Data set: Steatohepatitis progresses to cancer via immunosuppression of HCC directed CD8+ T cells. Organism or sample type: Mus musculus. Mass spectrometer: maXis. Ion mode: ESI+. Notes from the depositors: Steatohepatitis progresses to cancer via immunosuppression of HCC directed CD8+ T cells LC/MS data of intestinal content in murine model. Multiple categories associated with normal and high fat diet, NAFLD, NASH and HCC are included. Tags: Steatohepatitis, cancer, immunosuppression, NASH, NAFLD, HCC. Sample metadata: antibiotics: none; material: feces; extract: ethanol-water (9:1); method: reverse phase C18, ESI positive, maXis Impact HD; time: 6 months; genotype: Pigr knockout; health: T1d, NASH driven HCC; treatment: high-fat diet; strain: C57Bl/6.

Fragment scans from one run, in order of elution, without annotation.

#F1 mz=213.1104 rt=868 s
strong (>30%): 213.114
medium (5-30%): 170.189 173.087

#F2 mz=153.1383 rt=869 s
strong (>30%): 153.136
medium (5-30%): 124.084

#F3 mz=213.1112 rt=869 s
strong (>30%): 213.110
medium (5-30%): 130.084 149.071 174.040 197.089 199.090
weak (<5%): 159.098

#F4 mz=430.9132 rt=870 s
strong (>30%): 226.951 294.940
medium (5-30%): 90.977 158.955 165.084 176.065 184.886 191.106 207.092 227.957 272.057 298.950 324.953 342.782 361.158 362.920 428.305 429.388

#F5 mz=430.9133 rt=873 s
strong (>30%): 226.949
medium (5-30%): 90.979 158.961 165.090 184.889 219.144 252.873 294.939 428.303 428.351
weak (<5%): 148.924 151.077 156.993 162.029 162.049 210.072 299.098 403.205

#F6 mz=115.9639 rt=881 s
strong (>30%): 115.963
medium (5-30%): 92.948

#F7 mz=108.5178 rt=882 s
strong (>30%): 88.006 98.012 98.949 100.012 105.016

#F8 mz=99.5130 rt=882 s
strong (>30%): 88.006 97.011
medium (5-30%): 79.001 79.999 83.996 89.001 92.942 97.990 98.008

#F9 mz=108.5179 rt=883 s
strong (>30%): 97.009 98.015 106.014
medium (5-30%): 77.999 87.006 88.007 89.009 96.013 97.950 97.995

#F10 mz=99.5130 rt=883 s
strong (>30%): 97.010
medium (5-30%): 74.938 87.007 88.005 89.004 98.008
weak (<5%): 78.999 93.005

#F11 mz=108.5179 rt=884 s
strong (>30%): 87.005 96.012 97.009 98.015
medium (5-30%): 86.012 88.005 89.010 95.014 98.051 98.089 98.938 100.015 105.006 105.997 106.014

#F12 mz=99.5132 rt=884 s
strong (>30%): 97.010
medium (5-30%): 74.939 79.002 87.005 88.005 96.013 98.008

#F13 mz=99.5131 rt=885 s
strong (>30%): 87.005 88.006 96.010 97.011
medium (5-30%): 79.000 89.003 90.949 92.946 98.008
weak (<5%): 78.001 79.024 85.912 88.024

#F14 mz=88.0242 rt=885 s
strong (>30%): 78.001 86.008
medium (5-30%): 81.916

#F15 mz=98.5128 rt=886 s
strong (>30%): 87.006 96.010
medium (5-30%): 78.000 82.997 86.008 89.007 90.949 95.013 97.011
weak (<5%): 88.008 88.944

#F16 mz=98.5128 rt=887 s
strong (>30%): 87.005 96.010
medium (5-30%): 78.002 86.007 90.950 95.012 97.012

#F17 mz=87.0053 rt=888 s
strong (>30%): 87.006
medium (5-30%): 77.005 84.017

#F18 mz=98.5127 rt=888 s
strong (>30%): 87.005 96.010
medium (5-30%): 78.000 86.008 95.012 97.012

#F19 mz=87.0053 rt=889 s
strong (>30%): 87.005
medium (5-30%): 75.009 78.003

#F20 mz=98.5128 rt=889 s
strong (>30%): 87.005 96.010
medium (5-30%): 78.002 86.008 97.011
weak (<5%): 95.011

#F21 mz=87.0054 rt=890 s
strong (>30%): 75.011 84.018 87.005

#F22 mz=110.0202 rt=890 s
strong (>30%): 87.005 96.010 99.014
medium (5-30%): 78.000 86.008 95.012 98.015 99.949 105.015

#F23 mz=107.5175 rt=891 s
strong (>30%): 86.008 87.006 93.021 95.011 96.009 99.014
medium (5-30%): 77.003 85.023 88.953 100.028 104.009

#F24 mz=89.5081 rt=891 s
strong (>30%): 87.006
medium (5-30%): 78.000 86.008

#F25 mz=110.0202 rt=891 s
strong (>30%): 87.006 96.010 99.014
medium (5-30%): 78.001 86.007 97.010 98.015 105.015
weak (<5%): 95.013

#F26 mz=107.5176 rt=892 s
strong (>30%): 86.007 95.012
medium (5-30%): 75.011 81.997 84.017 86.985 87.007 88.955 90.947 93.021 96.011 98.015 98.954 99.014
weak (<5%): 99.950 101.099

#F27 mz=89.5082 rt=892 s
strong (>30%): 87.005
medium (5-30%): 78.000 86.008

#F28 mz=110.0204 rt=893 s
strong (>30%): 87.005 96.010 99.014
medium (5-30%): 78.001 86.007 95.013 98.015 105.015
weak (<5%): 99.949

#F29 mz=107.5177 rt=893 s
strong (>30%): 86.007 87.005 95.013
medium (5-30%): 77.003 84.017 85.007 86.989 92.951 93.020 96.014 97.952 97.993 98.015 104.017 105.030

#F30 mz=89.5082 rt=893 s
strong (>30%): 87.005
medium (5-30%): 78.000 86.008

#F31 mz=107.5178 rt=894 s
strong (>30%): 86.008 93.020 96.011
medium (5-30%): 74.946 75.011 77.001 87.005 88.957 95.011 97.950 98.948 99.939 104.020 105.030

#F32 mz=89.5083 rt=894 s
strong (>30%): 87.006
medium (5-30%): 78.000 86.008

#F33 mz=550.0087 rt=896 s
strong (>30%): 526.992
medium (5-30%): 115.960 133.969 247.932 321.925 525.993 527.494 527.993 538.502
weak (<5%): 536.997

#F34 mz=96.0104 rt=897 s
strong (>30%): 87.006 96.010
medium (5-30%): 86.008 90.950
weak (<5%): 77.005 78.000

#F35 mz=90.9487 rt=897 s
strong (>30%): 87.006
medium (5-30%): 90.948
weak (<5%): 78.000 81.939

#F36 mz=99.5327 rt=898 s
strong (>30%): 87.006 96.010
medium (5-30%): 78.001 86.007 90.949 97.011
weak (<5%): 88.007

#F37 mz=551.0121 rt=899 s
strong (>30%): 526.991
medium (5-30%): 115.960 133.971 151.983 247.933 320.925 470.986 515.488 517.994 525.992 527.489 527.994 536.991
weak (<5%): 321.929 433.937 539.503

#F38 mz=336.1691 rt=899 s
strong (>30%): 91.060 149.012 164.999 166.982 191.980 201.019 203.851 225.048 226.866 239.061 246.033 265.833 271.845 286.878 315.866 333.150 334.158 336.168

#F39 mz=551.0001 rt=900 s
strong (>30%): 526.993 538.499
medium (5-30%): 115.959 133.970 373.843 517.986 526.489 527.494 528.002 536.998 537.498 539.006 539.499 540.001 540.494 541.497 548.509
weak (<5%): 540.987

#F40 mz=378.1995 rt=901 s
strong (>30%): 335.168 337.185 355.191
medium (5-30%): 88.037 90.949 91.059 124.992 148.987 174.971 183.968 204.023 213.901 288.826 293.935 311.185 336.176 353.188 356.199

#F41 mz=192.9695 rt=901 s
strong (>30%): 90.950 135.045 148.992 164.985 170.972
medium (5-30%): 107.051 116.964 133.964 146.972 149.011 150.968 162.974 166.965 167.977 168.927 168.973 169.978 185.961
